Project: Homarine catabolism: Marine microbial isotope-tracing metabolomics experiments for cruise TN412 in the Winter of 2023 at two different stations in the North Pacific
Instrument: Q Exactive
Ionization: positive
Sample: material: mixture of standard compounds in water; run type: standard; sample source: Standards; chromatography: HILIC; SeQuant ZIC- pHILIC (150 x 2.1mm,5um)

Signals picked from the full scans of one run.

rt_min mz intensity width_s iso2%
2.08 195.123 1.3e5 9 -
2.08 195.088 1.2e5 5 -
2.08 96.056 1.2e5 6 -
2.08 99.092 1.0e5 4 -
2.08 142.098 1.0e5 6 -
2.08 100.051 9.9e4 5 -
2.08 230.140 8.4e4 6 -
2.08 100.040 7.6e4 5 -
2.08 95.044 6.5e4 6 -
2.08 222.098 5.7e4 3 -
2.08 141.102 4.9e4 14 -
2.08 69.045 4.1e4 9 -
2.08 100.087 4.0e4 16 -
2.08 111.081 3.7e4 42 -
2.10 199.181 3.1e4 17 -
2.11 250.165 5.7e4 7 -
2.11 166.086 4.2e4 8 -
2.13 255.084 2.0e5 6 -
2.13 147.003 3.7e4 5 -
2.14 176.128 2.5e5 6 -
2.14 204.087 2.2e5 12 -
2.14 195.069 1.1e5 5 -
2.14 120.066 9.2e4 7 -
2.14 326.060 7.1e4 7 -
2.14 245.102 5.9e4 7 -
2.14 474.201 4.2e4 22 -
2.14 223.046 3.4e4 7 -
2.14 127.112 3.1e4 9 -
2.16 322.186 3.3e5 7 -
2.16 277.128 1.2e5 6 -
2.16 300.027 1.1e5 6 -
2.16 298.028 1.1e5 7 -
2.16 132.102 9.9e4 7 -
2.16 328.058 8.6e4 6 -
2.16 311.074 8.5e4 7 -
2.16 299.110 8.2e4 5 -
2.16 348.165 5.1e4 10 -
2.16 294.155 4.6e4 6 -
2.16 105.055 4.5e4 5 -
2.16 138.092 3.7e4 9 -
2.16 180.968 3.5e4 5 -
2.16 141.055 3.3e4 4 -
2.16 125.096 3.3e4 27 -
2.17 289.092 7.6e4 8 -
2.17 290.160 7.4e4 7 -
2.17 112.421 4.0e4 5 -
2.17 115.095 3.9e4 39 -
2.17 96.045 3.7e4 55 -
2.17 215.164 3.2e4 7 -
2.17 77.039 3.1e4 26 -
2.19 102.055 3.5e4 11 -
2.19 347.145 3.3e4 6 -
2.19 112.051 3.3e4 8 -
2.22 320.134 5.8e4 10 -
2.22 220.182 3.5e4 5 -
2.22 384.403 3.3e4 27 -
2.22 119.031 3.0e4 4 -
2.22 266.139 3.0e4 5 -
2.23 205.190 1.1e5 6 -
2.23 219.175 1.0e5 5 -
2.23 105.045 4.4e4 26 -
2.23 340.268 4.0e4 8 -
2.23 149.117 3.7e4 70 -
2.25 368.013 2.9e5 5 -
2.25 119.032 7.8e4 4 -
2.25 159.059 7.2e4 7 -
2.25 93.041 7.1e4 147 -
2.25 101.006 5.9e4 5 -
2.25 257.152 4.3e4 13 -
2.25 239.195 3.9e4 6 -
2.25 159.065 3.6e4 11 -
2.25 225.134 3.1e4 5 -
2.26 213.076 2.7e5 5 -
2.26 348.111 1.8e5 4 -
2.26 73.011 1.1e5 6 -
2.26 147.102 9.3e4 3 -
2.26 230.248 6.4e4 21 -
2.26 112.051 5.0e4 11 -
2.26 100.022 4.9e4 6 -
2.26 97.065 3.9e4 28 -
2.28 162.113 3.1e5 4 -
2.28 253.068 2.4e5 4 -
2.28 120.081 2.2e5 4 -
2.28 208.097 2.0e5 5 -
2.28 151.097 1.9e5 4 -
2.28 292.154 8.4e4 5 -
2.28 98.061 7.8e4 5 -
2.28 166.086 5.7e4 4 -
2.28 306.155 5.5e4 5 -
2.28 201.076 5.4e4 12 -
2.28 316.285 4.1e4 6 -
2.28 169.050 3.9e4 6 -
2.28 202.180 3.7e4 18 -
2.28 222.113 3.4e4 8 -
2.29 101.024 3.4e5 4 -
2.29 231.022 1.7e5 5 -
2.29 261.121 1.6e5 4 -
2.29 147.065 1.3e5 4 -
2.29 219.086 1.3e5 4 -
2.29 292.175 1.2e5 5 -
